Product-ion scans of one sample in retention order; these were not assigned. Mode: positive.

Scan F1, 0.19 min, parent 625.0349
peak_mz,Abund
393.9707,2.6
455.9876,2.2
475.9952,2.4
477.9894,4.1
540.0066,11.7
558.0172,3.6
622.0287,100.0
623.0321,17.4

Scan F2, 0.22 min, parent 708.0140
peak_mz,Abund
96.9219,35.7
98.9193,14.7
112.8955,40.7
114.8917,22.0
177.0243,8.6
203.0527,100.0
205.0686,36.3
216.9232,56.0
218.9220,24.2
219.0261,19.9
222.8682,33.3
224.8640,17.7
226.9514,18.5
227.0487,10.9
232.8975,52.4
234.8967,12.3
248.8706,9.7
348.8130,11.0

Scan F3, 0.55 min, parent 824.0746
peak_mz,Abund
201.0758,2.3
203.0524,100.0
204.0549,11.3
205.0680,9.5
365.1111,2.7
622.0235,2.3
644.0126,37.0
645.0145,5.3

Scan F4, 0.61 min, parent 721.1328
peak_mz,Abund
83.0860,3.5
100.1126,37.8
101.1148,2.1
540.0074,2.8
622.0300,100.0
623.0317,11.6

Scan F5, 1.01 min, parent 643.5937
peak_mz,Abund
85.0291,28.0
97.0294,16.4
109.0278,27.4
127.0400,33.3
141.0559,27.1
145.0487,61.0
163.0589,49.9
207.0648,10.8
236.0426,15.7
252.0605,24.2
267.0899,14.1
317.0727,12.9
325.1147,11.7
333.0848,100.0
334.0886,15.2
509.1484,10.5
602.0220,10.0
622.0229,18.6

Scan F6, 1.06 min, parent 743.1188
peak_mz,Abund
105.0709,15.2
122.0970,19.9
123.1017,2.7
540.0069,5.2
622.0275,100.0
623.0318,10.7
624.0391,2.4

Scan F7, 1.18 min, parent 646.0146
peak_mz,Abund
438.7825,3.0
644.0103,100.0

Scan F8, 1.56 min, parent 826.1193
peak_mz,Abund
146.0599,2.7
188.0710,30.2
189.0744,5.1
203.0526,2.5
205.0969,13.2
622.0286,100.0
623.0306,15.0
624.0322,2.2

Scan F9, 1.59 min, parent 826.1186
peak_mz,Abund
188.0709,34.6
189.0743,6.2
203.0533,2.4
205.0970,11.8
622.0288,100.0
623.0308,15.3

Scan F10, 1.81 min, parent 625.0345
peak_mz,Abund
393.9713,2.3
455.9886,2.1
475.9934,2.5
477.9893,4.3
540.0058,11.5
558.0182,3.7
622.0290,100.0
623.0321,18.1

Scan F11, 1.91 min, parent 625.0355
peak_mz,Abund
393.9717,2.6
475.9938,2.3
477.9899,4.2
540.0068,11.6
558.0171,3.3
622.0287,100.0
623.0319,17.3

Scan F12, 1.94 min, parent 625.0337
peak_mz,Abund
393.9709,2.2
455.9871,2.2
475.9934,2.2
477.9897,4.1
540.0067,10.7
558.0171,3.6
622.0287,100.0
623.0310,17.5

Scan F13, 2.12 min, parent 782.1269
peak_mz,Abund
144.0813,100.0
145.0842,13.7
159.0634,4.2
161.1090,11.8
162.1095,4.7
622.0296,16.1
644.0098,7.1

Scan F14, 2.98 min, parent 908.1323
peak_mz,Abund
185.0423,12.2
287.1108,100.0
288.1121,11.7
644.0089,2.5

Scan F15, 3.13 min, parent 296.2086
peak_mz,Abund
148.0457,4.7
159.0911,9.0
162.1121,7.4
163.1216,7.7
173.1108,6.1
175.1234,14.7
187.1232,4.6
189.1409,5.4
201.1379,14.7
219.1496,53.2
220.1497,7.7
237.1601,100.0
238.1639,10.0
244.1470,14.5
261.1701,13.4
262.1554,9.7
279.1801,5.4
296.2080,26.4

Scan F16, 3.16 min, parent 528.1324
peak_mz,Abund
140.0658,6.4
169.0473,6.5
186.0122,4.1
202.0424,4.7
203.0547,6.3
245.0686,5.5
259.0792,4.6
330.0895,4.5
331.1017,9.6
347.0953,78.1
348.1035,12.4
365.1030,35.6
366.1060,5.6
528.1323,100.0

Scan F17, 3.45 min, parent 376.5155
peak_mz,Abund
117.0325,10.9
124.0395,10.9
135.0448,18.8
145.0300,12.6
163.0022,13.1
163.0408,94.6
179.0356,12.3
185.0239,15.3
199.0933,100.0
215.0526,42.7
241.0995,13.0
317.0153,12.4
359.0713,33.9

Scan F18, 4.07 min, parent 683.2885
peak_mz,Abund
97.0285,11.2
103.0382,1.6
124.0389,5.6
130.9987,1.6
159.0683,1.5
207.0644,2.4
220.0598,9.1
238.0723,5.4
317.0857,16.8
318.0910,4.4
346.0889,2.2
350.1449,1.6
376.1413,1.9
389.1917,11.3
390.1946,3.9
551.3616,2.4
622.0180,1.9
683.2882,100.0

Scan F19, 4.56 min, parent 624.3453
peak_mz,Abund
393.9715,2.3
475.9938,2.2
477.9898,4.1
540.0070,11.0
558.0171,3.4
622.0291,100.0

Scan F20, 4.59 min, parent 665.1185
peak_mz,Abund
311.0804,9.1
333.0667,11.0
334.0645,5.4
355.0432,100.0
356.0426,12.7
357.0504,5.9
373.0562,5.4
622.0298,23.6

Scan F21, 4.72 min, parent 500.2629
peak_mz,Abund
86.0979,3.6
104.1063,19.7
184.0731,100.0
185.0777,9.7
222.0917,5.1
256.0966,6.0
294.1092,4.5
300.1166,3.9
312.1203,29.7
313.1257,6.0
326.1379,12.3
354.1664,3.4
368.1792,5.1
423.2411,5.3
451.2298,4.1
466.2567,7.0
497.2269,3.4

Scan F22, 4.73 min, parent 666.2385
peak_mz,Abund
97.0266,7.3
220.0613,13.5
268.0823,5.2
544.1636,6.1
558.0201,7.1
622.0319,100.0
623.0322,14.0

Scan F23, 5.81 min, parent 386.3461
peak_mz,Abund
72.0821,12.3
81.0687,3.3
95.0864,4.2
109.1003,6.1
121.1030,4.2
135.1191,3.9
136.1207,2.5
145.1036,2.5
151.1501,2.9
308.2637,2.6
332.2953,9.6
333.3000,3.4
350.3063,100.0
351.3081,23.2
352.3122,3.1
367.3318,40.9
368.3342,20.0
369.3400,3.0

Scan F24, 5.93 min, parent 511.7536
peak_mz,Abund
95.0875,8.1
104.1066,10.5
109.1001,6.6
125.0010,6.6
184.0738,100.0
185.0106,7.2
185.0762,10.2
203.1809,8.4
261.0290,26.6
271.0545,6.8
279.0436,12.3
335.0258,10.0
407.0926,9.4
425.0988,15.5
481.0862,48.0
482.0986,10.5
491.2477,7.6
500.2443,11.6

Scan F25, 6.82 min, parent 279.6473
peak_mz,Abund
86.0972,18.8
104.1074,30.6
105.0018,7.8
110.9760,11.4
112.9908,16.8
118.9199,14.9
124.9995,68.3
128.9857,7.7
131.0016,7.9
136.9325,29.6
154.9427,13.3
162.9473,33.4
166.0630,22.1
180.9578,21.4
181.0258,23.5
184.0735,100.0
192.9544,9.0
240.1003,27.2

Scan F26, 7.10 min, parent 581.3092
peak_mz,Abund
86.0968,23.4
104.1066,100.0
155.0110,65.5
162.9473,20.0
180.9578,18.4
184.0742,22.7
265.2540,20.9
313.2727,10.2
339.2855,16.7
353.2671,15.7
431.1844,9.3
449.1878,9.5
459.2484,77.5
467.2121,9.2
475.2099,15.5
478.2574,29.3
518.3229,37.7
534.2860,22.2

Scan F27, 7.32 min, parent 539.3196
peak_mz,Abund
104.1080,2.2
485.2637,8.4
537.3411,35.3
539.3192,100.0

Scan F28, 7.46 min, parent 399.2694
peak_mz,Abund
115.9591,6.1
136.9298,4.8
283.2658,100.0
284.2689,4.9
379.3116,11.3
399.2706,76.9

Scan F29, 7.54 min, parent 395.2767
peak_mz,Abund
134.0435,4.2
155.0119,12.9
395.2769,100.0

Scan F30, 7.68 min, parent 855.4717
peak_mz,Abund
184.0709,1.2
541.3333,1.4
575.2341,3.5
576.2349,1.1
683.3630,4.0
684.3610,1.9
693.4252,1.4
855.4720,100.0

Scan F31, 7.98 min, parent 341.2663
peak_mz,Abund
283.2635,23.4
284.2678,2.5
341.2675,100.0

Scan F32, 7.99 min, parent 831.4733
peak_mz,Abund
184.0735,11.4
507.3907,1.2
575.2324,7.3
576.2352,2.2
659.3613,2.9
660.3589,1.3
669.4075,1.3
829.0395,2.1
831.4711,100.0

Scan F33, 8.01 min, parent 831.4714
peak_mz,Abund
184.0737,37.0
185.0757,1.5
283.2565,1.3
314.2821,1.7
351.2528,1.8
575.2311,7.1
576.2313,1.8
659.3670,2.0
669.4121,2.4
670.4371,1.4
829.0356,2.3
831.4718,100.0

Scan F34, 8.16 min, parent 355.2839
peak_mz,Abund
67.0559,8.1
81.0708,16.8
86.0964,4.7
93.0742,5.0
95.0868,10.8
109.1033,16.1
117.0742,5.7
131.0035,5.1
133.1028,7.7
149.1345,5.5
161.1332,6.7
189.1653,7.0
229.0753,5.2
245.2250,12.6
263.2415,6.6
264.2420,6.2
321.2108,10.7
355.2812,100.0

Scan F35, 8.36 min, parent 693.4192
peak_mz,Abund
109.1000,3.1
184.0735,19.8
195.1006,2.1
276.1431,1.5
337.2806,1.9
356.1055,1.5
413.1825,6.6
521.3107,13.5
521.3796,1.6
522.3150,2.7
549.4871,2.1
691.4510,3.1
693.4197,100.0

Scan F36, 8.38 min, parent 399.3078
peak_mz,Abund
311.2946,100.0
312.2986,18.0
399.3081,25.4

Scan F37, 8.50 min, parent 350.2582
peak_mz,Abund
95.0834,9.9
98.9734,4.9
109.1005,5.1
112.0279,23.1
131.0015,74.8
149.0124,24.0
223.0503,33.0
231.1462,6.7
239.2362,7.2
295.1938,100.0
296.1976,11.3
313.2048,52.4
313.2768,10.0
314.2081,19.0
314.2725,5.1
315.2016,6.3
331.2149,56.7
332.2196,12.1

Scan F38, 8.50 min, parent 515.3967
peak_mz,Abund
112.0282,24.5
131.0016,21.7
149.0112,5.9
223.0482,26.3
231.1433,64.2
283.2640,5.1
295.1948,29.6
296.2003,5.2
313.2057,26.2
313.2754,6.6
331.2176,27.8
350.2585,100.0
350.7589,50.0
351.2599,10.5
369.2362,6.0
387.2413,44.0
388.2465,11.1
405.2492,7.3

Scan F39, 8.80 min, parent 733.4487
peak_mz,Abund
184.0735,10.9
337.2737,3.2
379.2808,4.8
453.2095,7.0
454.2097,1.7
521.3111,9.3
522.3081,3.6
733.4501,100.0

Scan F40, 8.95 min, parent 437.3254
peak_mz,Abund
179.0692,4.4
437.3242,100.0

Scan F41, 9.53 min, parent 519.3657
peak_mz,Abund
104.1063,5.7
123.0411,5.1
176.9657,4.7
181.0854,10.5
184.0748,12.8
237.1116,4.3
339.2923,16.3
517.2661,4.1
517.3771,7.2
519.3638,100.0

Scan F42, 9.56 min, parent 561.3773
peak_mz,Abund
137.0575,2.4
225.1092,5.0
226.1058,1.9
282.2820,2.7
310.3055,2.8
365.1052,2.0
558.3842,9.3
559.1428,2.3
559.3149,2.1
559.3739,4.5
559.5181,5.1
561.3764,100.0

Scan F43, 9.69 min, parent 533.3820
peak_mz,Abund
95.0833,0.8
109.1025,1.2
121.1025,0.7
195.1001,14.2
196.1042,1.3
247.2440,0.8
251.1250,4.4
252.1261,0.9
282.2841,0.7
339.2894,7.6
340.2911,1.4
361.2681,0.9
362.2731,0.7
531.4100,1.6
533.3814,100.0

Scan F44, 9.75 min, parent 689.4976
peak_mz,Abund
162.9066,6.2
184.0768,12.5
306.2785,5.1
339.2864,4.8
351.2148,11.2
407.2366,5.1
409.3365,12.6
589.5173,4.9
686.4478,20.3
686.5391,5.3
687.4820,16.4
689.4987,100.0

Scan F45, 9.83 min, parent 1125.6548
peak_mz,Abund
338.2780,1.4
845.4086,1.9
846.4023,1.5
1125.6552,100.0

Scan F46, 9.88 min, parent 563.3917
peak_mz,Abund
225.1096,15.0
226.1129,2.2
281.1324,3.8
282.2816,4.2
299.3091,1.8
310.3094,6.2
327.3431,1.6
339.2912,4.9
560.3969,13.7
561.3202,1.7
561.4038,5.6
563.3907,100.0

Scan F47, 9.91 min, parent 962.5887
peak_mz,Abund
681.3447,6.5
682.3546,1.8
683.3632,6.1
684.3658,2.2
799.5363,1.5
962.5889,100.0

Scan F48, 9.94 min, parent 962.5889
peak_mz,Abund
347.0994,1.1
681.3445,10.0
682.3504,4.5
683.3605,5.9
684.3623,2.1
736.5321,6.9
737.5389,2.8
799.5302,2.7
962.5895,100.0

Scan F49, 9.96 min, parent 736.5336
peak_mz,Abund
482.3095,0.9
736.5335,100.0

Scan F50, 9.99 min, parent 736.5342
peak_mz,Abund
482.3113,0.9
736.5335,100.0

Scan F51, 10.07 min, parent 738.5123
peak_mz,Abund
95.0861,3.9
107.0852,3.5
121.1017,2.5
135.1184,3.4
261.2232,4.4
262.2540,8.0
263.2417,4.1
304.2624,3.5
306.2793,6.8
335.2620,2.7
337.2755,4.3
542.4939,2.7
560.5049,2.8
597.4872,100.0
598.4915,48.0
599.4973,12.2
601.5216,5.0
736.5333,11.4

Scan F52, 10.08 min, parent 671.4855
peak_mz,Abund
184.0727,3.9
285.0094,4.2
335.2183,3.2
337.2773,3.5
341.0204,6.7
342.0167,4.7
343.0158,5.8
344.0086,3.2
355.0708,4.0
359.0305,6.1
360.0309,3.6
361.0266,5.5
391.2429,4.0
430.0926,4.0
431.0923,3.4
573.4836,3.7
575.5033,7.0
671.4863,100.0

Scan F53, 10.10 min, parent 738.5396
peak_mz,Abund
95.0856,3.5
121.1014,3.4
135.1182,2.8
161.1348,2.2
261.2236,2.0
262.2543,9.7
263.2390,3.1
306.2790,5.4
335.2617,2.5
337.2725,3.0
542.4958,2.1
597.4881,82.6
598.4914,35.6
599.4935,9.0
600.5000,2.0
601.5167,2.4
736.5326,2.9
738.5486,100.0

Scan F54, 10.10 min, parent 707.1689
peak_mz,Abund
184.0716,1.7
223.0651,3.1
224.0657,1.6
268.9987,1.7
285.0125,1.8
301.0630,1.7
343.0142,1.9
355.0698,3.6
356.0720,2.8
357.0681,7.7
358.0707,3.0
359.0266,1.9
360.0290,2.1
361.0262,2.7
373.0948,2.1
431.0877,2.2
705.5269,10.0
707.1686,100.0

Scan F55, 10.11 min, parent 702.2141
peak_mz,Abund
184.0726,38.9
223.0641,52.5
225.0409,24.1
262.2516,51.2
263.2549,28.1
266.9980,19.9
285.0098,36.9
299.0629,40.1
341.0221,31.3
342.0181,19.9
355.0705,100.0
356.0725,55.9
357.0714,30.1
359.0269,42.1
371.0981,27.8
429.0868,25.1
535.3925,20.2
603.5341,23.7

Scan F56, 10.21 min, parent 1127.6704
peak_mz,Abund
683.3637,5.4
963.5988,100.0
964.6095,46.9
965.6025,7.3
965.6631,5.2
1127.6708,98.0

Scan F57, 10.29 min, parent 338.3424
peak_mz,Abund
81.0709,40.5
83.0850,44.6
93.0709,39.0
95.0846,60.0
97.0647,97.4
97.1009,100.0
107.0867,45.6
109.1016,43.1
111.0803,57.4
121.1018,81.5
123.1142,50.8
149.1295,78.5
163.1478,51.8
170.1512,44.1
212.2022,43.1
265.2524,40.5
296.3300,39.0
338.3472,85.6

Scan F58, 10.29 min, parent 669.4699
peak_mz,Abund
95.0854,1.5
261.2205,2.2
311.2989,1.6
312.3002,1.5
333.2036,11.4
334.2084,3.0
335.2195,1.4
337.2712,1.8
389.2296,7.4
390.2339,2.6
573.4933,2.9
575.4969,2.1
651.4624,1.6
667.4064,3.2
669.4706,100.0

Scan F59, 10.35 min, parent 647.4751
peak_mz,Abund
147.1175,4.2
177.0533,8.6
284.8122,2.8
291.1159,5.1
313.2793,3.0
315.1949,2.5
335.2218,7.0
336.2257,2.9
337.2339,6.4
347.1770,12.0
348.1806,2.5
391.2437,3.7
393.2625,2.4
441.2931,22.4
442.2953,5.0
645.4675,8.7
645.5575,2.6
647.4703,100.0

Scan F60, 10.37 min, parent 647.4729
peak_mz,Abund
147.1154,5.7
177.0544,11.1
189.1656,2.1
291.1178,6.5
313.2771,2.1
335.2195,8.3
336.2179,2.4
337.2337,2.4
347.1765,16.4
385.2308,3.2
391.2401,2.8
393.2638,2.5
403.2390,3.5
441.2915,14.1
442.3004,6.5
591.3997,3.3
645.4692,5.1
647.4721,100.0

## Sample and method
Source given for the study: food metagenome
Instrument: maXis
Preparation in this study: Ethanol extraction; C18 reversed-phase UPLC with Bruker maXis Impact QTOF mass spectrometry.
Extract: ethanol
Method: C18 RP-UPLC, Bruker maXis Impact QTOF
Material: food
Dataset: ONR - Human Diet - QTOF
Accession: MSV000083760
